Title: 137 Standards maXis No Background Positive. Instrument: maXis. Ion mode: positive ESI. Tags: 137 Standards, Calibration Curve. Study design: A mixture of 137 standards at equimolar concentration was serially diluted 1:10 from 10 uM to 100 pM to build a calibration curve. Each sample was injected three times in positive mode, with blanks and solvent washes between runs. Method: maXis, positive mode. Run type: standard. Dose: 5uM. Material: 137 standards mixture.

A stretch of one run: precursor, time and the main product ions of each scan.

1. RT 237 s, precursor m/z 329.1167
|| peak || m/z || intensity ||
|| 1 || 282.1234 || 100 ||
|| 2 || 149.0715 || 53 ||
|| 3 || 283.1273 || 31 ||
|| 4 || 254.1283 || 27 ||
|| 5 || 120.0806 || 22 ||
|| 6 || 182.0630 || 18 ||
|| 7 || 162.0779 || 18 ||
|| 8 || 296.1392 || 15 ||
|| 9 || 267.1329 || 14 ||
|| 10 || 136.0738 || 14 ||

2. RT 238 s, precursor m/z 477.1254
|| peak || m/z || intensity ||
|| 1 || 283.1309 || 100 ||
|| 2 || 268.1075 || 63 ||
|| 3 || 284.1337 || 20 ||
|| 4 || 269.1103 || 10 ||
|| 5 || 266.1284 || 6 ||
|| 6 || 314.0953 || 5 ||
|| 7 || 240.1120 || 4 ||
|| 8 || 168.0481 || 3 ||
|| 9 || 477.1215 || 3 ||
|| 10 || 282.1233 || 2 ||

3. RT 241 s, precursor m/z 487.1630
|| peak || m/z || intensity ||
|| 1 || 79.0210 || 100 ||
|| 2 || 169.0980 || 16 ||
|| 3 || 427.1555 || 16 ||
|| 4 || 245.1211 || 12 ||
|| 5 || 81.0169 || 10 ||
|| 6 || 431.1345 || 9 ||
|| 7 || 151.0862 || 8 ||
|| 8 || 409.1460 || 8 ||
|| 9 || 302.0678 || 8 ||
|| 10 || 246.1156 || 8 ||

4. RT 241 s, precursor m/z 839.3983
|| peak || m/z || intensity ||
|| 1 || 431.1313 || 100 ||
|| 2 || 607.2966 || 21 ||
|| 3 || 249.0985 || 21 ||
|| 4 || 432.1345 || 20 ||
|| 5 || 607.7975 || 13 ||
|| 6 || 221.1035 || 8 ||
|| 7 || 608.2985 || 7 ||
|| 8 || 435.1765 || 6 ||
|| 9 || 159.0916 || 5 ||
|| 10 || 635.3246 || 4 ||

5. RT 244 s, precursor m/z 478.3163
|| peak || m/z || intensity ||
|| 1 || 478.3164 || 100 ||
|| 2 || 100.1117 || 25 ||
|| 3 || 259.1693 || 24 ||
|| 4 || 301.1802 || 8 ||
|| 5 || 213.1627 || 6 ||
|| 6 || 199.1486 || 5 ||
|| 7 || 283.1695 || 5 ||
|| 8 || 197.1329 || 4 ||
|| 9 || 241.1576 || 4 ||
|| 10 || 260.1738 || 3 ||

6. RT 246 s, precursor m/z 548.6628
|| peak || m/z || intensity ||
|| 1 || 160.0425 || 100 ||
|| 2 || 349.0846 || 70 ||
|| 3 || 217.0625 || 49 ||
|| 4 || 122.0604 || 37 ||
|| 5 || 275.0656 || 32 ||
|| 6 || 114.0366 || 23 ||
|| 7 || 189.0664 || 20 ||
|| 8 || 311.1004 || 17 ||
|| 9 || 350.0880 || 13 ||
|| 10 || 161.0444 || 12 ||

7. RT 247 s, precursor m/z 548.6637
|| peak || m/z || intensity ||
|| 1 || 160.0427 || 100 ||
|| 2 || 349.0848 || 58 ||
|| 3 || 217.0610 || 34 ||
|| 4 || 114.0366 || 32 ||
|| 5 || 275.0668 || 31 ||
|| 6 || 122.0599 || 25 ||
|| 7 || 350.0870 || 16 ||
|| 8 || 311.1003 || 15 ||
|| 9 || 161.0446 || 13 ||
|| 10 || 162.0545 || 10 ||

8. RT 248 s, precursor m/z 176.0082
|| peak || m/z || intensity ||
|| 1 || 116.0040 || 100 ||
|| 2 || 125.0089 || 44 ||
|| 3 || 101.0021 || 36 ||
|| 4 || 126.0083 || 18 ||
|| 5 || 120.0022 || 18 ||
|| 6 || 117.0025 || 16 ||
|| 7 || 118.0004 || 10 ||
|| 8 || 118.9427 || 10 ||
|| 9 || 129.0062 || 10 ||
|| 10 || 107.0009 || 9 ||

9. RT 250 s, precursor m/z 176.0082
|| peak || m/z || intensity ||
|| 1 || 116.0053 || 100 ||
|| 2 || 107.0009 || 24 ||
|| 3 || 125.0085 || 21 ||
|| 4 || 101.0007 || 16 ||
|| 5 || 117.0002 || 14 ||
|| 6 || 107.0433 || 6 ||
|| 7 || 137.0011 || 6 ||
|| 8 || 120.9631 || 6 ||
|| 9 || 97.9957 || 6 ||
|| 10 || 116.9736 || 5 ||

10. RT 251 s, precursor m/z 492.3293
|| peak || m/z || intensity ||
|| 1 || 492.3307 || 100 ||
|| 2 || 100.1114 || 19 ||
|| 3 || 297.1448 || 12 ||
|| 4 || 273.1914 || 10 ||
|| 5 || 315.1872 || 10 ||
|| 6 || 259.1556 || 9 ||
|| 7 || 161.1325 || 9 ||
|| 8 || 217.1606 || 8 ||
|| 9 || 185.1313 || 8 ||
|| 10 || 460.2986 || 8 ||

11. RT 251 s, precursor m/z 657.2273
|| peak || m/z || intensity ||
|| 1 || 328.1095 || 100 ||
|| 2 || 330.1246 || 67 ||
|| 3 || 331.1268 || 25 ||
|| 4 || 182.0637 || 22 ||
|| 5 || 329.1119 || 15 ||
|| 6 || 297.1462 || 14 ||
|| 7 || 295.1310 || 9 ||
|| 8 || 150.0927 || 7 ||
|| 9 || 183.0623 || 6 ||
|| 10 || 343.0687 || 6 ||

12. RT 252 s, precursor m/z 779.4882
|| peak || m/z || intensity ||
|| 1 || 591.3817 || 100 ||
|| 2 || 621.3991 || 50 ||
|| 3 || 779.4894 || 32 ||
|| 4 || 749.4810 || 31 ||
|| 5 || 573.3735 || 28 ||
|| 6 || 127.0718 || 22 ||
|| 7 || 115.0763 || 21 ||
|| 8 || 622.3907 || 20 ||
|| 9 || 434.3101 || 17 ||
|| 10 || 592.3834 || 17 ||

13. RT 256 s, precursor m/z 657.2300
|| peak || m/z || intensity ||
|| 1 || 328.1102 || 100 ||
|| 2 || 330.1256 || 82 ||
|| 3 || 182.0633 || 31 ||
|| 4 || 329.1135 || 27 ||
|| 5 || 331.1266 || 18 ||
|| 6 || 295.1302 || 16 ||
|| 7 || 298.1555 || 12 ||
|| 8 || 296.1358 || 9 ||
|| 9 || 151.0967 || 9 ||
|| 10 || 150.0931 || 8 ||

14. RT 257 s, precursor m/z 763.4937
|| peak || m/z || intensity ||
|| 1 || 605.3979 || 100 ||
|| 2 || 763.4905 || 84 ||
|| 3 || 606.4013 || 83 ||
|| 4 || 587.3854 || 54 ||
|| 5 || 434.3117 || 26 ||
|| 6 || 172.0969 || 23 ||
|| 7 || 398.2996 || 17 ||
|| 8 || 83.0502 || 16 ||
|| 9 || 113.0586 || 16 ||
|| 10 || 607.4004 || 16 ||

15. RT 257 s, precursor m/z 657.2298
|| peak || m/z || intensity ||
|| 1 || 328.1111 || 100 ||
|| 2 || 330.1254 || 96 ||
|| 3 || 331.1280 || 40 ||
|| 4 || 329.1136 || 24 ||
|| 5 || 295.1314 || 22 ||
|| 6 || 182.0635 || 19 ||
|| 7 || 282.1187 || 13 ||
|| 8 || 149.0701 || 9 ||
|| 9 || 296.1360 || 8 ||
|| 10 || 417.1891 || 8 ||

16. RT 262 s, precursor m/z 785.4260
|| peak || m/z || intensity ||
|| 1 || 375.2059 || 100 ||
|| 2 || 393.2165 || 31 ||
|| 3 || 376.2096 || 28 ||
|| 4 || 173.1318 || 12 ||
|| 5 || 394.2183 || 9 ||
|| 6 || 203.0813 || 5 ||
|| 7 || 188.0691 || 5 ||
|| 8 || 188.1427 || 4 ||
|| 9 || 377.2140 || 4 ||

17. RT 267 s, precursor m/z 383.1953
|| peak || m/z || intensity ||
|| 1 || 122.0952 || 100 ||
|| 2 || 184.0744 || 59 ||
|| 3 || 186.0944 || 34 ||
|| 4 || 108.0796 || 33 ||
|| 5 || 301.1308 || 28 ||
|| 6 || 226.0862 || 28 ||
|| 7 || 136.9721 || 27 ||
|| 8 || 174.0917 || 27 ||
|| 9 || 123.0988 || 27 ||
|| 10 || 210.1095 || 24 ||

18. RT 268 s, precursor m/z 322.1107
|| peak || m/z || intensity ||
|| 1 || 268.1086 || 100 ||
|| 2 || 283.1306 || 63 ||
|| 3 || 240.1131 || 53 ||
|| 4 || 162.9747 || 45 ||
|| 5 || 282.1241 || 43 ||
|| 6 || 149.0696 || 25 ||
|| 7 || 134.0459 || 25 ||
|| 8 || 296.1387 || 24 ||
|| 9 || 269.1124 || 24 ||
|| 10 || 278.1297 || 20 ||

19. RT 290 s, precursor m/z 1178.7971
|| peak || m/z || intensity ||
|| 1 || 160.0422 || 100 ||
|| 2 || 243.0766 || 90 ||
|| 3 || 731.6888 || 16 ||
|| 4 || 244.0793 || 16 ||
|| 5 || 402.1107 || 15 ||
|| 6 || 777.6915 || 10 ||
|| 7 || 161.0453 || 8 ||
|| 8 || 144.0435 || 6 ||
|| 9 || 186.0556 || 6 ||
|| 10 || 374.1152 || 6 ||

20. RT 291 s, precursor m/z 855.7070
|| peak || m/z || intensity ||
|| 1 || 731.6880 || 100 ||
|| 2 || 777.6935 || 28 ||
|| 3 || 732.6913 || 18 ||
|| 4 || 633.7615 || 17 ||
|| 5 || 604.7828 || 9 ||
|| 6 || 379.9529 || 7 ||
|| 7 || 350.9729 || 5 ||
|| 8 || 778.6944 || 5 ||
|| 9 || 718.6544 || 4 ||
|| 10 || 760.6671 || 3 ||

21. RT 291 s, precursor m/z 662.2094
|| peak || m/z || intensity ||
|| 1 || 297.1469 || 100 ||
|| 2 || 282.1232 || 60 ||
|| 3 || 149.0712 || 59 ||
|| 4 || 182.0630 || 32 ||
|| 5 || 298.1488 || 21 ||
|| 6 || 162.0787 || 16 ||
|| 7 || 283.1258 || 16 ||
|| 8 || 662.2106 || 12 ||
|| 9 || 328.1096 || 9 ||
|| 10 || 136.0759 || 6 ||

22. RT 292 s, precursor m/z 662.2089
|| peak || m/z || intensity ||
|| 1 || 297.1466 || 100 ||
|| 2 || 282.1234 || 69 ||
|| 3 || 149.0714 || 58 ||
|| 4 || 182.0626 || 32 ||
|| 5 || 298.1501 || 23 ||
|| 6 || 162.0789 || 16 ||
|| 7 || 662.2100 || 11 ||
|| 8 || 283.1269 || 11 ||
|| 9 || 328.1096 || 8 ||
|| 10 || 121.0877 || 6 ||

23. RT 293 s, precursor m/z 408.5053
|| peak || m/z || intensity ||
|| 1 || 130.0289 || 100 ||
|| 2 || 190.0856 || 40 ||
|| 3 || 368.1598 || 21 ||
|| 4 || 388.1053 || 10 ||
|| 5 || 203.1143 || 9 ||
|| 6 || 350.1448 || 9 ||
|| 7 || 120.0423 || 9 ||
|| 8 || 345.1019 || 8 ||
|| 9 || 293.0902 || 7 ||
|| 10 || 131.0322 || 7 ||

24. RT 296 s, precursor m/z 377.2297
|| peak || m/z || intensity ||
|| 1 || 377.2273 || 100 ||
|| 2 || 122.0933 || 14 ||
|| 3 || 172.0738 || 11 ||
|| 4 || 302.1388 || 11 ||
|| 5 || 174.0929 || 9 ||
|| 6 || 338.1638 || 8 ||
|| 7 || 93.0705 || 7 ||
|| 8 || 94.0724 || 7 ||
|| 9 || 180.0686 || 7 ||
|| 10 || 136.0836 || 6 ||

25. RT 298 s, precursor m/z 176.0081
|| peak || m/z || intensity ||
|| 1 || 116.0049 || 100 ||
|| 2 || 125.0097 || 48 ||
|| 3 || 101.0020 || 34 ||
|| 4 || 106.9980 || 29 ||
|| 5 || 117.0000 || 20 ||
|| 6 || 108.9875 || 15 ||
|| 7 || 99.9886 || 14 ||
|| 8 || 97.9950 || 11 ||
|| 9 || 126.0108 || 11 ||
|| 10 || 146.0123 || 7 ||

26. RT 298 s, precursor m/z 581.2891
|| peak || m/z || intensity ||
|| 1 || 187.0864 || 100 ||
|| 2 || 581.2909 || 37 ||
|| 3 || 188.0886 || 16 ||
|| 4 || 119.0586 || 4 ||
|| 5 || 189.0894 || 4 ||
|| 6 || 368.9574 || 3 ||
|| 7 || 395.6884 || 3 ||
|| 8 || 122.0928 || 2 ||
|| 9 || 303.0171 || 2 ||
|| 10 || 284.1504 || 2 ||

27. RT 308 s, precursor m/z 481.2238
|| peak || m/z || intensity ||
|| 1 || 403.2076 || 100 ||
|| 2 || 343.1881 || 60 ||
|| 3 || 307.1698 || 34 ||
|| 4 || 163.1117 || 27 ||
|| 5 || 404.2056 || 26 ||
|| 6 || 119.0873 || 19 ||
|| 7 || 344.1925 || 18 ||
|| 8 || 301.1729 || 18 ||
|| 9 || 84.0540 || 17 ||
|| 10 || 325.1927 || 16 ||

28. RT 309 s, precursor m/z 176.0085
|| peak || m/z || intensity ||
|| 1 || 116.0046 || 100 ||
|| 2 || 125.0097 || 38 ||
|| 3 || 106.9997 || 23 ||
|| 4 || 120.0002 || 17 ||
|| 5 || 117.0028 || 17 ||
|| 6 || 126.0075 || 16 ||
|| 7 || 108.9942 || 13 ||
|| 8 || 100.9886 || 12 ||
|| 9 || 97.9944 || 10 ||
|| 10 || 101.0032 || 10 ||

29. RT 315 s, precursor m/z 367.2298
|| peak || m/z || intensity ||
|| 1 || 289.2151 || 100 ||
|| 2 || 109.0641 || 41 ||
|| 3 || 97.0643 || 35 ||
|| 4 || 290.2194 || 18 ||
|| 5 || 253.1944 || 12 ||
|| 6 || 271.2062 || 10 ||
|| 7 || 197.1337 || 8 ||
|| 8 || 123.0796 || 8 ||
|| 9 || 98.0700 || 7 ||
|| 10 || 147.1181 || 6 ||

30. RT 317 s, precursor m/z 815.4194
|| peak || m/z || intensity ||
|| 1 || 815.4221 || 100 ||
|| 2 || 107.0804 || 23 ||
|| 3 || 151.0739 || 21 ||
|| 4 || 755.4047 || 21 ||
|| 5 || 214.0913 || 17 ||
|| 6 || 755.4669 || 15 ||
|| 7 || 122.0941 || 14 ||
|| 8 || 110.0298 || 14 ||
|| 9 || 660.2084 || 14 ||
|| 10 || 730.3286 || 13 ||

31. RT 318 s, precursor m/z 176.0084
|| peak || m/z || intensity ||
|| 1 || 116.0047 || 100 ||
|| 2 || 125.0113 || 37 ||
|| 3 || 108.9949 || 14 ||
|| 4 || 107.0001 || 14 ||
|| 5 || 117.9992 || 13 ||
|| 6 || 109.9860 || 10 ||
|| 7 || 101.0017 || 10 ||
|| 8 || 117.0005 || 9 ||
|| 9 || 119.9991 || 7 ||
|| 10 || 118.9449 || 7 ||

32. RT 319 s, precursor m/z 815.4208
|| peak || m/z || intensity ||
|| 1 || 815.4142 || 100 ||
|| 2 || 755.3968 || 26 ||
|| 3 || 112.1092 || 19 ||
|| 4 || 730.3162 || 18 ||
|| 5 || 143.0893 || 17 ||
|| 6 || 756.4021 || 16 ||
|| 7 || 370.1383 || 15 ||
|| 8 || 536.6387 || 15 ||
|| 9 || 389.0965 || 14 ||
|| 10 || 95.0525 || 14 ||

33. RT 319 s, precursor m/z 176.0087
|| peak || m/z || intensity ||
|| 1 || 116.0047 || 100 ||
|| 2 || 125.0105 || 45 ||
|| 3 || 106.9997 || 25 ||
|| 4 || 117.0012 || 24 ||
|| 5 || 101.0045 || 17 ||
|| 6 || 97.9945 || 13 ||
|| 7 || 118.0020 || 12 ||
|| 8 || 108.9959 || 10 ||
|| 9 || 150.1124 || 7 ||
|| 10 || 107.9888 || 7 ||

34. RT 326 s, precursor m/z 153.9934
|| peak || m/z || intensity ||
|| 1 || 79.0212 || 100 ||
|| 2 || 108.0801 || 14 ||
|| 3 || 104.9944 || 10 ||
|| 4 || 136.9197 || 10 ||
|| 5 || 137.0875 || 8 ||
|| 6 || 152.1039 || 6 ||
|| 7 || 122.0611 || 5 ||

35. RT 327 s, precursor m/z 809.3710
|| peak || m/z || intensity ||
|| 1 || 122.0957 || 100 ||
|| 2 || 323.1764 || 42 ||
|| 3 || 677.2825 || 27 ||
|| 4 || 622.0264 || 25 ||
|| 5 || 558.2162 || 25 ||
|| 6 || 362.2068 || 24 ||
|| 7 || 557.2082 || 24 ||
|| 8 || 202.0810 || 23 ||
|| 9 || 240.0999 || 23 ||
|| 10 || 555.1912 || 22 ||

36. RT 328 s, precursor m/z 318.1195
|| peak || m/z || intensity ||
|| 1 || 162.9729 || 100 ||
|| 2 || 180.9832 || 72 ||
|| 3 || 84.9602 || 34 ||
|| 4 || 198.9939 || 14 ||
|| 5 || 102.9693 || 10 ||
|| 6 || 159.0037 || 10 ||
|| 7 || 163.9789 || 9 ||
|| 8 || 178.9659 || 8 ||
|| 9 || 97.0652 || 8 ||
|| 10 || 113.0615 || 8 ||

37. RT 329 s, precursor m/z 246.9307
|| peak || m/z || intensity ||
|| 1 || 168.9174 || 100 ||
|| 2 || 153.8948 || 58 ||
|| 3 || 186.9277 || 44 ||
|| 4 || 171.9038 || 43 ||
|| 5 || 155.8891 || 33 ||
|| 6 || 170.9532 || 31 ||
|| 7 || 169.9189 || 30 ||
|| 8 || 170.9144 || 28 ||
|| 9 || 152.9456 || 25 ||
|| 10 || 155.9304 || 18 ||

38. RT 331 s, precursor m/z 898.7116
|| peak || m/z || intensity ||
|| 1 || 731.6893 || 100 ||
|| 2 || 777.6887 || 80 ||
|| 3 || 732.6931 || 19 ||
|| 4 || 778.6884 || 17 ||
|| 5 || 122.1006 || 16 ||
|| 6 || 864.4156 || 15 ||
|| 7 || 153.1401 || 12 ||
|| 8 || 633.7643 || 12 ||
|| 9 || 718.6707 || 11 ||
|| 10 || 604.7889 || 10 ||

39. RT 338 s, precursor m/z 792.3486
|| peak || m/z || intensity ||
|| 1 || 261.1461 || 100 ||
|| 2 || 407.1673 || 45 ||
|| 3 || 289.1408 || 22 ||
|| 4 || 262.1503 || 13 ||
|| 5 || 243.1354 || 13 ||
|| 6 || 163.1126 || 10 ||
|| 7 || 408.1704 || 9 ||
|| 8 || 141.0157 || 8 ||
|| 9 || 361.1615 || 7 ||
|| 10 || 221.1532 || 5 ||

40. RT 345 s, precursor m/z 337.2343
|| peak || m/z || intensity ||
|| 1 || 337.2336 || 100 ||
|| 2 || 101.9496 || 25 ||
|| 3 || 129.0531 || 24 ||
|| 4 || 134.9567 || 24 ||
|| 5 || 179.9639 || 16 ||
|| 6 || 215.9836 || 15 ||
|| 7 || 197.9751 || 14 ||
|| 8 || 180.9432 || 10 ||
|| 9 || 180.9044 || 10 ||
|| 10 || 154.9472 || 9 ||

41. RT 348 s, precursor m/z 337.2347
|| peak || m/z || intensity ||
|| 1 || 337.2336 || 100 ||
|| 2 || 179.9658 || 41 ||
|| 3 || 134.9546 || 26 ||
|| 4 || 101.9485 || 21 ||
|| 5 || 197.9756 || 18 ||
|| 6 || 278.0896 || 16 ||
|| 7 || 178.9477 || 15 ||
|| 8 || 178.9067 || 14 ||
|| 9 || 212.9559 || 13 ||
|| 10 || 152.9497 || 11 ||

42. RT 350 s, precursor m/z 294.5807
|| peak || m/z || intensity ||
|| 1 || 248.0858 || 100 ||
|| 2 || 134.9773 || 43 ||
|| 3 || 264.1163 || 32 ||
|| 4 || 249.0915 || 31 ||
|| 5 || 262.1013 || 29 ||
|| 6 || 224.0876 || 27 ||
|| 7 || 222.0710 || 26 ||
|| 8 || 290.1334 || 24 ||
|| 9 || 150.9519 || 21 ||
|| 10 || 235.0829 || 20 ||

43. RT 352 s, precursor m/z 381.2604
|| peak || m/z || intensity ||
|| 1 || 381.2595 || 100 ||
|| 2 || 171.0624 || 31 ||
|| 3 || 339.2832 || 14 ||
|| 4 || 172.0685 || 13 ||
|| 5 || 262.1046 || 13 ||
|| 6 || 281.1111 || 12 ||
|| 7 || 234.0682 || 12 ||
|| 8 || 162.9749 || 11 ||
|| 9 || 319.2306 || 11 ||
|| 10 || 134.9758 || 11 ||

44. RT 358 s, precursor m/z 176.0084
|| peak || m/z || intensity ||
|| 1 || 116.0042 || 100 ||
|| 2 || 125.0098 || 41 ||
|| 3 || 106.9997 || 36 ||
|| 4 || 117.0030 || 19 ||
|| 5 || 134.0206 || 13 ||
|| 6 || 101.0001 || 11 ||
|| 7 || 109.9965 || 10 ||
|| 8 || 131.9619 || 9 ||
|| 9 || 127.0148 || 9 ||
|| 10 || 97.9948 || 8 ||

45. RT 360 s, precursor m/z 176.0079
|| peak || m/z || intensity ||
|| 1 || 116.0049 || 100 ||
|| 2 || 125.0117 || 46 ||
|| 3 || 106.9992 || 21 ||
|| 4 || 109.9854 || 20 ||
|| 5 || 99.9850 || 16 ||
|| 6 || 120.0031 || 16 ||
|| 7 || 117.9993 || 14 ||
|| 8 || 108.9932 || 13 ||
|| 9 || 101.0042 || 11 ||
|| 10 || 116.9993 || 11 ||

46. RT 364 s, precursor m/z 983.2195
|| peak || m/z || intensity ||
|| 1 || 473.1289 || 100 ||
|| 2 || 475.1249 || 68 ||
|| 3 || 474.1320 || 36 ||
|| 4 || 476.1279 || 15 ||
|| 5 || 477.1230 || 12 ||
|| 6 || 474.2323 || 2 ||
|| 7 || 478.1237 || 2 ||

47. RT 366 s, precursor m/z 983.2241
|| peak || m/z || intensity ||
|| 1 || 473.1285 || 100 ||
|| 2 || 475.1270 || 71 ||
|| 3 || 474.1303 || 36 ||
|| 4 || 477.1253 || 13 ||
|| 5 || 476.1321 || 11 ||
|| 6 || 626.1699 || 4 ||
|| 7 || 740.9481 || 3 ||
|| 8 || 295.3458 || 3 ||
|| 9 || 921.4263 || 3 ||
|| 10 || 168.0349 || 3 ||

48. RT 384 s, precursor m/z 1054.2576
|| peak || m/z || intensity ||
|| 1 || 100.1116 || 100 ||
|| 2 || 409.2325 || 50 ||
|| 3 || 668.0084 || 40 ||
|| 4 || 349.2156 || 15 ||
|| 5 || 410.2360 || 14 ||
|| 6 || 669.0128 || 10 ||
|| 7 || 427.2458 || 9 ||
|| 8 || 411.2334 || 7 ||
|| 9 || 101.1157 || 5 ||
|| 10 || 413.2560 || 5 ||

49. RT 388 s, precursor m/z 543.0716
|| peak || m/z || intensity ||
|| 1 || 541.0740 || 100 ||
|| 2 || 543.0706 || 76 ||
|| 3 || 404.0685 || 14 ||
|| 4 || 406.0751 || 8 ||
|| 5 || 328.9135 || 8 ||
|| 6 || 308.0732 || 7 ||
|| 7 || 508.0956 || 7 ||
|| 8 || 431.1162 || 6 ||
|| 9 || 155.1520 || 6 ||
|| 10 || 365.7266 || 6 ||

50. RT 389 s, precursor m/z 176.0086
|| peak || m/z || intensity ||
|| 1 || 116.0045 || 100 ||
|| 2 || 125.0101 || 53 ||
|| 3 || 106.9996 || 34 ||
|| 4 || 117.0003 || 29 ||
|| 5 || 108.9942 || 19 ||
|| 6 || 109.9855 || 17 ||
|| 7 || 97.9939 || 15 ||
|| 8 || 118.9972 || 12 ||
|| 9 || 98.9933 || 12 ||
|| 10 || 118.9467 || 11 ||

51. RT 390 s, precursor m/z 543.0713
|| peak || m/z || intensity ||
|| 1 || 543.0706 || 100 ||
|| 2 || 541.0740 || 75 ||
|| 3 || 404.0670 || 19 ||
|| 4 || 407.1849 || 11 ||
|| 5 || 505.0932 || 8 ||
|| 6 || 408.1305 || 8 ||
|| 7 || 107.9710 || 8 ||
|| 8 || 541.1326 || 8 ||
|| 9 || 407.0679 || 8 ||
|| 10 || 404.1083 || 7 ||

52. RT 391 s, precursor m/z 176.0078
|| peak || m/z || intensity ||
|| 1 || 116.0038 || 100 ||
|| 2 || 125.0102 || 37 ||
|| 3 || 106.9995 || 30 ||
|| 4 || 117.0017 || 20 ||
|| 5 || 117.9988 || 12 ||
|| 6 || 134.9766 || 11 ||
|| 7 || 116.0265 || 11 ||
|| 8 || 101.0172 || 9 ||
|| 9 || 120.0053 || 9 ||
|| 10 || 101.0001 || 9 ||

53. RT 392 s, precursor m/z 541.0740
|| peak || m/z || intensity ||
|| 1 || 541.0718 || 100 ||
|| 2 || 243.0793 || 14 ||
|| 3 || 404.0789 || 13 ||
|| 4 || 128.0543 || 12 ||
|| 5 || 349.1864 || 12 ||
|| 6 || 249.0446 || 11 ||
|| 7 || 358.1626 || 11 ||
|| 8 || 225.0830 || 11 ||
|| 9 || 280.1190 || 10 ||
|| 10 || 308.8237 || 10 ||

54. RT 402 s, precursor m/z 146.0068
|| peak || m/z || intensity ||
|| 1 || 116.9094 || 100 ||
|| 2 || 134.9188 || 36 ||
|| 3 || 121.9661 || 27 ||
|| 4 || 116.0081 || 16 ||
|| 5 || 114.9102 || 15 ||
|| 6 || 115.9803 || 13 ||
|| 7 || 106.9447 || 13 ||
|| 8 || 136.9221 || 13 ||
|| 9 || 120.9436 || 11 ||
|| 10 || 103.9520 || 11 ||

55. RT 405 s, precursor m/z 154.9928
|| peak || m/z || intensity ||
|| 1 || 79.0214 || 100 ||
|| 2 || 125.0109 || 8 ||
|| 3 || 129.0099 || 8 ||
|| 4 || 116.0059 || 5 ||
|| 5 || 115.9782 || 5 ||
|| 6 || 65.9205 || 4 ||
|| 7 || 106.9982 || 4 ||
|| 8 || 145.9355 || 4 ||
|| 9 || 134.9174 || 4 ||
|| 10 || 132.9755 || 3 ||

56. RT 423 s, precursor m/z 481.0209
|| peak || m/z || intensity ||
|| 1 || 235.0150 || 100 ||
|| 2 || 247.0145 || 56 ||
|| 3 || 236.0173 || 10 ||
|| 4 || 248.0173 || 7 ||
|| 5 || 237.0108 || 5 ||
|| 6 || 220.0016 || 3 ||
|| 7 || 249.0136 || 3 ||

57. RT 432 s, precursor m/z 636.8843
|| peak || m/z || intensity ||
|| 1 || 100.1133 || 100 ||
|| 2 || 224.1650 || 84 ||
|| 3 || 210.1507 || 61 ||
|| 4 || 494.7932 || 29 ||
|| 5 || 253.1519 || 24 ||
|| 6 || 182.1150 || 23 ||
|| 7 || 101.1176 || 22 ||
|| 8 || 558.8243 || 21 ||
|| 9 || 225.1666 || 21 ||
|| 10 || 559.3359 || 20 ||

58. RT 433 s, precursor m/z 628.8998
|| peak || m/z || intensity ||
|| 1 || 628.8981 || 100 ||
|| 2 || 210.1475 || 51 ||
|| 3 || 550.8461 || 51 ||
|| 4 || 573.3521 || 49 ||
|| 5 || 572.8579 || 35 ||
|| 6 || 100.1102 || 27 ||
|| 7 || 559.3606 || 26 ||
|| 8 || 598.3908 || 25 ||
|| 9 || 607.3819 || 24 ||
|| 10 || 347.1981 || 24 ||

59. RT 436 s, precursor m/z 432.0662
|| peak || m/z || intensity ||
|| 1 || 432.0665 || 100 ||
|| 2 || 404.0682 || 46 ||
|| 3 || 406.0674 || 36 ||
|| 4 || 407.0678 || 15 ||
|| 5 || 405.0734 || 13 ||
|| 6 || 278.0631 || 9 ||
|| 7 || 406.1172 || 9 ||
|| 8 || 295.0706 || 9 ||
|| 9 || 158.9700 || 8 ||
|| 10 || 297.0606 || 7 ||

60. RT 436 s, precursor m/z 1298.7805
|| peak || m/z || intensity ||
|| 1 || 1240.8196 || 100 ||
|| 2 || 1241.8234 || 48 ||
|| 3 || 1298.7782 || 25 ||
|| 4 || 1242.8313 || 23 ||
|| 5 || 1243.8333 || 13 ||
|| 6 || 1100.6816 || 12 ||
|| 7 || 1101.6698 || 8 ||
|| 8 || 1191.7327 || 7 ||
|| 9 || 1107.7085 || 7 ||
|| 10 || 691.4520 || 7 ||

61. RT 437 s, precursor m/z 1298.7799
|| peak || m/z || intensity ||
|| 1 || 1240.8236 || 100 ||
|| 2 || 1241.8215 || 88 ||
|| 3 || 1242.8304 || 29 ||
|| 4 || 1298.7743 || 23 ||
|| 5 || 1100.6682 || 18 ||
|| 6 || 1102.6743 || 17 ||
|| 7 || 1106.6929 || 13 ||
|| 8 || 1243.8347 || 12 ||
|| 9 || 1107.6887 || 11 ||
|| 10 || 497.1750 || 7 ||

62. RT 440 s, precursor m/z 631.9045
|| peak || m/z || intensity ||
|| 1 || 105.0332 || 100 ||
|| 2 || 628.8998 || 66 ||
|| 3 || 631.9096 || 65 ||
|| 4 || 629.3980 || 62 ||
|| 5 || 210.1489 || 39 ||
|| 6 || 572.8544 || 33 ||
|| 7 || 629.9038 || 33 ||
|| 8 || 551.3369 || 30 ||
|| 9 || 550.8513 || 25 ||
|| 10 || 573.3550 || 24 ||

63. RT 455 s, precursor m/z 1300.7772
|| peak || m/z || intensity ||
|| 1 || 1240.8224 || 100 ||
|| 2 || 1241.8296 || 63 ||
|| 3 || 1242.8313 || 41 ||
|| 4 || 1298.7721 || 28 ||
|| 5 || 1106.6801 || 18 ||
|| 6 || 1243.8352 || 14 ||
|| 7 || 1107.6729 || 13 ||
|| 8 || 840.6583 || 12 ||
|| 9 || 934.2119 || 11 ||
|| 10 || 251.1667 || 10 ||

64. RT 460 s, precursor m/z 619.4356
|| peak || m/z || intensity ||
|| 1 || 540.0057 || 100 ||
|| 2 || 619.4378 || 60 ||
|| 3 || 477.9899 || 37 ||
|| 4 || 393.9702 || 34 ||
|| 5 || 455.9852 || 27 ||
|| 6 || 475.9934 || 26 ||
|| 7 || 558.0156 || 26 ||
|| 8 || 331.9531 || 17 ||
|| 9 || 290.9255 || 12 ||
|| 10 || 415.9692 || 12 ||

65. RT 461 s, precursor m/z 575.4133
|| peak || m/z || intensity ||
|| 1 || 575.4105 || 100 ||
|| 2 || 199.1447 || 4 ||
|| 3 || 164.1153 || 4 ||
|| 4 || 121.0682 || 4 ||
|| 5 || 311.1265 || 4 ||
|| 6 || 329.2486 || 4 ||
|| 7 || 168.0375 || 4 ||
|| 8 || 90.9728 || 4 ||
|| 9 || 343.2347 || 4 ||
|| 10 || 455.9910 || 4 ||

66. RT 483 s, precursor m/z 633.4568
|| peak || m/z || intensity ||
|| 1 || 633.4539 || 100 ||
|| 2 || 353.2642 || 8 ||
|| 3 || 226.9522 || 6 ||
|| 4 || 249.1107 || 6 ||
|| 5 || 239.2391 || 6 ||
|| 6 || 129.1635 || 5 ||
|| 7 || 289.0461 || 5 ||
|| 8 || 193.0375 || 5 ||
|| 9 || 319.1518 || 5 ||
|| 10 || 133.9885 || 5 ||

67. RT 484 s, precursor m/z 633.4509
|| peak || m/z || intensity ||
|| 1 || 633.4504 || 100 ||
|| 2 || 84.0469 || 11 ||
|| 3 || 328.2323 || 10 ||
|| 4 || 286.0222 || 9 ||
|| 5 || 150.9391 || 9 ||
|| 6 || 456.3437 || 9 ||
|| 7 || 118.9861 || 9 ||
|| 8 || 80.9467 || 9 ||
|| 9 || 191.2077 || 8 ||
|| 10 || 228.8416 || 8 ||

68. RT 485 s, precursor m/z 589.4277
|| peak || m/z || intensity ||
|| 1 || 589.4279 || 100 ||
|| 2 || 150.9442 || 5 ||
|| 3 || 284.8568 || 5 ||
|| 4 || 411.2086 || 5 ||
|| 5 || 214.0813 || 5 ||
|| 6 || 339.1920 || 5 ||
|| 7 || 363.2899 || 5 ||
|| 8 || 361.1787 || 5 ||
|| 9 || 239.0883 || 4 ||
|| 10 || 478.7067 || 4 ||

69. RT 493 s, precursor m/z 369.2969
|| peak || m/z || intensity ||
|| 1 || 369.2953 || 100 ||
|| 2 || 107.0619 || 14 ||
|| 3 || 191.0209 || 14 ||
|| 4 || 314.1918 || 14 ||
|| 5 || 335.0528 || 12 ||
|| 6 || 118.9711 || 11 ||
|| 7 || 124.0835 || 11 ||
|| 8 || 190.9429 || 10 ||
|| 9 || 173.1159 || 9 ||
|| 10 || 198.0970 || 9 ||

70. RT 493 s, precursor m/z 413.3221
|| peak || m/z || intensity ||
|| 1 || 413.3213 || 100 ||
|| 2 || 335.1729 || 18 ||
|| 3 || 187.1528 || 16 ||
|| 4 || 375.1732 || 16 ||
|| 5 || 283.1247 || 14 ||
|| 6 || 270.2786 || 13 ||
|| 7 || 365.2552 || 13 ||
|| 8 || 189.0341 || 13 ||
|| 9 || 332.1335 || 13 ||
|| 10 || 109.0270 || 13 ||

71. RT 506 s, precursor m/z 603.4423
|| peak || m/z || intensity ||
|| 1 || 603.4431 || 100 ||
|| 2 || 80.9486 || 11 ||
|| 3 || 464.2428 || 9 ||
|| 4 || 307.1912 || 9 ||
|| 5 || 191.0430 || 8 ||
|| 6 || 146.8593 || 8 ||
|| 7 || 120.9852 || 8 ||
|| 8 || 302.9447 || 7 ||
|| 9 || 221.0069 || 7 ||
|| 10 || 230.9427 || 7 ||

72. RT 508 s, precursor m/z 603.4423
|| peak || m/z || intensity ||
|| 1 || 603.4449 || 100 ||
|| 2 || 184.8911 || 7 ||
|| 3 || 236.9845 || 7 ||
|| 4 || 444.1241 || 6 ||
|| 5 || 224.8805 || 6 ||
|| 6 || 437.0641 || 6 ||
|| 7 || 346.7911 || 6 ||
|| 8 || 310.8886 || 6 ||
|| 9 || 330.7767 || 6 ||
|| 10 || 476.3005 || 6 ||

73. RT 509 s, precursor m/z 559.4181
|| peak || m/z || intensity ||
|| 1 || 559.4152 || 100 ||
|| 2 || 184.8890 || 4 ||
|| 3 || 150.9345 || 3 ||
|| 4 || 224.1000 || 3 ||
|| 5 || 287.0117 || 3 ||
|| 6 || 88.9947 || 3 ||
|| 7 || 180.0021 || 3 ||
|| 8 || 542.5453 || 3 ||
|| 9 || 66.9137 || 3 ||
|| 10 || 82.9479 || 3 ||

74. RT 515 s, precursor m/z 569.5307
|| peak || m/z || intensity ||
|| 1 || 569.5284 || 100 ||
|| 2 || 184.8856 || 22 ||
|| 3 || 331.3035 || 21 ||
|| 4 || 291.9532 || 14 ||
|| 5 || 89.0435 || 13 ||
|| 6 || 153.9658 || 13 ||
|| 7 || 89.0585 || 12 ||
|| 8 || 125.0732 || 12 ||
|| 9 || 488.1201 || 12 ||
|| 10 || 201.1727 || 12 ||

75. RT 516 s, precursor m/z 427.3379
|| peak || m/z || intensity ||
|| 1 || 427.3383 || 100 ||
|| 2 || 146.0989 || 7 ||
|| 3 || 298.1556 || 7 ||
|| 4 || 173.0166 || 6 ||
|| 5 || 255.0951 || 6 ||
|| 6 || 325.1495 || 6 ||
|| 7 || 240.9733 || 6 ||
|| 8 || 190.0304 || 6 ||
|| 9 || 194.0137 || 6 ||
|| 10 || 243.2251 || 6 ||

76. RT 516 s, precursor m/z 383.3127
|| peak || m/z || intensity ||
|| 1 || 383.3112 || 100 ||
|| 2 || 225.0533 || 10 ||
|| 3 || 122.0985 || 8 ||
|| 4 || 331.2105 || 8 ||
|| 5 || 311.2355 || 8 ||
|| 6 || 287.8879 || 7 ||
|| 7 || 135.1161 || 7 ||
|| 8 || 139.1292 || 7 ||
|| 9 || 364.3200 || 7 ||
|| 10 || 187.0279 || 7 ||

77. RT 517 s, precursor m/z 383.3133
|| peak || m/z || intensity ||
|| 1 || 383.3091 || 100 ||
|| 2 || 253.2000 || 14 ||
|| 3 || 203.0635 || 11 ||
|| 4 || 115.0318 || 10 ||
|| 5 || 107.0476 || 10 ||
|| 6 || 244.1717 || 10 ||
|| 7 || 337.8243 || 10 ||
|| 8 || 111.0289 || 9 ||
|| 9 || 145.0556 || 9 ||
|| 10 || 347.2873 || 9 ||

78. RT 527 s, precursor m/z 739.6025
|| peak || m/z || intensity ||
|| 1 || 381.2987 || 100 ||
|| 2 || 163.8407 || 13 ||
|| 3 || 382.3009 || 13 ||
|| 4 || 699.4869 || 11 ||
|| 5 || 294.9058 || 10 ||
|| 6 || 157.0000 || 9 ||
|| 7 || 319.1236 || 9 ||
|| 8 || 381.3660 || 9 ||
|| 9 || 596.1118 || 9 ||
|| 10 || 234.1227 || 8 ||

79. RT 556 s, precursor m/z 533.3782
|| peak || m/z || intensity ||
|| 1 || 533.3785 || 100 ||
|| 2 || 489.3558 || 27 ||
|| 3 || 490.3599 || 17 ||
|| 4 || 184.8879 || 14 ||
|| 5 || 123.1193 || 14 ||
|| 6 || 228.8900 || 14 ||
|| 7 || 338.9471 || 12 ||
|| 8 || 158.9990 || 12 ||
|| 9 || 364.7923 || 12 ||
|| 10 || 109.9299 || 12 ||

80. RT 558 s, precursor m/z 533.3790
|| peak || m/z || intensity ||
|| 1 || 533.3794 || 100 ||
|| 2 || 195.1033 || 11 ||
|| 3 || 113.0765 || 7 ||
|| 4 || 200.0944 || 7 ||
|| 5 || 252.1383 || 7 ||
|| 6 || 146.1038 || 6 ||
|| 7 || 340.2916 || 6 ||
|| 8 || 401.1170 || 6 ||
|| 9 || 515.3622 || 6 ||
|| 10 || 317.1450 || 6 ||

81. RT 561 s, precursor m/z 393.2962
|| peak || m/z || intensity ||
|| 1 || 149.0239 || 100 ||
|| 2 || 393.2953 || 23 ||
|| 3 || 150.0257 || 16 ||
|| 4 || 187.0870 || 12 ||
|| 5 || 255.0607 || 8 ||
|| 6 || 187.0364 || 6 ||
|| 7 || 114.9382 || 6 ||
|| 8 || 253.0708 || 6 ||
|| 9 || 360.2847 || 6 ||
|| 10 || 167.0338 || 6 ||

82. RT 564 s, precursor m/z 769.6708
|| peak || m/z || intensity ||
|| 1 || 769.6727 || 100 ||
|| 2 || 197.0084 || 46 ||
|| 3 || 229.0008 || 39 ||
|| 4 || 164.9827 || 38 ||
|| 5 || 194.9953 || 36 ||
|| 6 || 198.0119 || 27 ||
|| 7 || 181.9796 || 25 ||
|| 8 || 214.9846 || 23 ||
|| 9 || 198.9922 || 22 ||
|| 10 || 178.9993 || 22 ||

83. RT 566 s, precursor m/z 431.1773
|| peak || m/z || intensity ||
|| 1 || 431.1784 || 100 ||
|| 2 || 415.1498 || 20 ||
|| 3 || 379.0524 || 18 ||
|| 4 || 429.3135 || 16 ||
|| 5 || 335.0461 || 16 ||
|| 6 || 255.0650 || 14 ||
|| 7 || 351.0475 || 13 ||
|| 8 || 283.0583 || 12 ||
|| 9 || 416.1587 || 12 ||
|| 10 || 174.0617 || 10 ||

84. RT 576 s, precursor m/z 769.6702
|| peak || m/z || intensity ||
|| 1 || 769.6737 || 100 ||
|| 2 || 229.0013 || 45 ||
|| 3 || 194.9946 || 37 ||
|| 4 || 436.2782 || 36 ||
|| 5 || 213.0038 || 32 ||
|| 6 || 178.9983 || 30 ||
|| 7 || 210.9874 || 29 ||
|| 8 || 214.9839 || 29 ||
|| 9 || 247.0095 || 25 ||
|| 10 || 281.1038 || 23 ||

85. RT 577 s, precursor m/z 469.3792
|| peak || m/z || intensity ||
|| 1 || 469.3843 || 100 ||
|| 2 || 119.0882 || 18 ||
|| 3 || 466.4432 || 18 ||
|| 4 || 118.9993 || 15 ||
|| 5 || 162.9089 || 13 ||
|| 6 || 382.2260 || 13 ||
|| 7 || 174.9966 || 13 ||
|| 8 || 162.9436 || 12 ||
|| 9 || 277.3380 || 12 ||
|| 10 || 333.9515 || 12 ||

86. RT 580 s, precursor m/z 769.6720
|| peak || m/z || intensity ||
|| 1 || 769.6686 || 100 ||
|| 2 || 229.0008 || 54 ||
|| 3 || 213.0068 || 37 ||
|| 4 || 178.9997 || 35 ||
|| 5 || 247.0067 || 31 ||
|| 6 || 194.9945 || 31 ||
|| 7 || 248.9923 || 30 ||
|| 8 || 164.9842 || 28 ||
|| 9 || 198.0105 || 28 ||
|| 10 || 214.9835 || 25 ||

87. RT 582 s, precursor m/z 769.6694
|| peak || m/z || intensity ||
|| 1 || 769.6730 || 100 ||
|| 2 || 179.0028 || 66 ||
|| 3 || 213.0063 || 39 ||
|| 4 || 229.0000 || 37 ||
|| 5 || 436.2751 || 28 ||
|| 6 || 180.9824 || 27 ||
|| 7 || 214.9856 || 26 ||
|| 8 || 198.9909 || 22 ||
|| 9 || 117.0922 || 21 ||
|| 10 || 435.2683 || 21 ||

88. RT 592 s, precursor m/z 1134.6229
|| peak || m/z || intensity ||
|| 1 || 1134.6222 || 100 ||
|| 2 || 493.3477 || 24 ||
|| 3 || 1085.6448 || 16 ||
|| 4 || 1130.6677 || 14 ||
|| 5 || 494.3501 || 11 ||
|| 6 || 344.2280 || 9 ||
|| 7 || 343.2244 || 8 ||
|| 8 || 1113.6401 || 7 ||
|| 9 || 1131.6733 || 7 ||
|| 10 || 1086.6433 || 6 ||

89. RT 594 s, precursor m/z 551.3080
|| peak || m/z || intensity ||
|| 1 || 493.3478 || 100 ||
|| 2 || 327.2569 || 84 ||
|| 3 || 190.9139 || 82 ||
|| 4 || 399.2716 || 69 ||
|| 5 || 160.9551 || 67 ||
|| 6 || 494.3488 || 67 ||
|| 7 || 151.1421 || 64 ||
|| 8 || 184.8908 || 61 ||
|| 9 || 133.0880 || 60 ||
|| 10 || 490.0032 || 59 ||

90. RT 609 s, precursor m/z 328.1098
|| peak || m/z || intensity ||
|| 1 || 328.1100 || 100 ||
|| 2 || 120.0791 || 52 ||
|| 3 || 296.0509 || 49 ||
|| 4 || 294.1272 || 46 ||
|| 5 || 312.0770 || 44 ||
|| 6 || 280.1100 || 37 ||
|| 7 || 255.1107 || 32 ||
|| 8 || 285.0664 || 32 ||
|| 9 || 265.0904 || 31 ||
|| 10 || 90.9743 || 31 ||

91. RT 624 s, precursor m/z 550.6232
|| peak || m/z || intensity ||
|| 1 || 550.6273 || 100 ||
|| 2 || 81.0757 || 14 ||
|| 3 || 180.0530 || 10 ||
|| 4 || 214.0846 || 9 ||
|| 5 || 242.9434 || 9 ||
|| 6 || 177.1254 || 9 ||
|| 7 || 345.2162 || 9 ||
|| 8 || 227.0412 || 9 ||
|| 9 || 211.0847 || 8 ||
|| 10 || 258.8143 || 8 ||

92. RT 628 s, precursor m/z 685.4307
|| peak || m/z || intensity ||
|| 1 || 685.4344 || 100 ||
|| 2 || 264.9007 || 11 ||
|| 3 || 301.1832 || 11 ||
|| 4 || 351.2483 || 11 ||
|| 5 || 645.3945 || 11 ||
|| 6 || 123.9421 || 11 ||
|| 7 || 221.0043 || 10 ||
|| 8 || 117.0923 || 9 ||
|| 9 || 547.4349 || 9 ||
|| 10 || 343.2211 || 9 ||

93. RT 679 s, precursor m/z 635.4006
|| peak || m/z || intensity ||
|| 1 || 577.4422 || 100 ||
|| 2 || 80.9475 || 26 ||
|| 3 || 405.2981 || 25 ||
|| 4 || 155.1454 || 22 ||
|| 5 || 578.4466 || 20 ||
|| 6 || 383.3152 || 17 ||
|| 7 || 633.5154 || 16 ||
|| 8 || 404.0251 || 12 ||
|| 9 || 95.0857 || 11 ||
|| 10 || 579.4527 || 11 ||

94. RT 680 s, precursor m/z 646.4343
|| peak || m/z || intensity ||
|| 1 || 577.4446 || 100 ||
|| 2 || 578.4457 || 51 ||
|| 3 || 383.3185 || 42 ||
|| 4 || 405.2994 || 29 ||
|| 5 || 384.3159 || 14 ||
|| 6 || 579.4484 || 13 ||
|| 7 || 155.1448 || 12 ||
|| 8 || 406.2983 || 11 ||
|| 9 || 81.0811 || 9 ||
|| 10 || 407.3123 || 9 ||

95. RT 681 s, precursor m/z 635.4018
|| peak || m/z || intensity ||
|| 1 || 577.4432 || 100 ||
|| 2 || 80.9457 || 28 ||
|| 3 || 405.3002 || 27 ||
|| 4 || 383.3166 || 27 ||
|| 5 || 578.4506 || 27 ||
|| 6 || 119.9142 || 12 ||
|| 7 || 267.1217 || 11 ||
|| 8 || 89.0606 || 11 ||
|| 9 || 633.4525 || 10 ||
|| 10 || 582.6573 || 10 ||

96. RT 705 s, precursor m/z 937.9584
|| peak || m/z || intensity ||
|| 1 || 173.1520 || 100 ||
|| 2 || 175.1333 || 71 ||
|| 3 || 117.0919 || 51 ||
|| 4 || 233.1738 || 47 ||
|| 5 || 214.1570 || 41 ||
|| 6 || 231.1949 || 39 ||
|| 7 || 185.1350 || 31 ||
|| 8 || 301.2185 || 31 ||
|| 9 || 272.1977 || 30 ||
|| 10 || 115.0770 || 28 ||

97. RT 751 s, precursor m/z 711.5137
|| peak || m/z || intensity ||
|| 1 || 643.5271 || 100 ||
|| 2 || 644.5321 || 65 ||
|| 3 || 90.9777 || 19 ||
|| 4 || 645.5330 || 15 ||
|| 5 || 646.5457 || 11 ||
|| 6 || 708.4460 || 9 ||
|| 7 || 443.2372 || 9 ||
|| 8 || 428.3062 || 8 ||
|| 9 || 643.9805 || 8 ||
|| 10 || 643.4660 || 7 ||

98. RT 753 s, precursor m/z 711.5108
|| peak || m/z || intensity ||
|| 1 || 643.5246 || 100 ||
|| 2 || 644.5228 || 71 ||
|| 3 || 645.5286 || 15 ||
|| 4 || 327.2294 || 7 ||
|| 5 || 103.0742 || 7 ||
|| 6 || 192.0167 || 6 ||
|| 7 || 90.9751 || 6 ||
|| 8 || 513.4587 || 6 ||
|| 9 || 614.7562 || 6 ||
|| 10 || 401.2597 || 5 ||
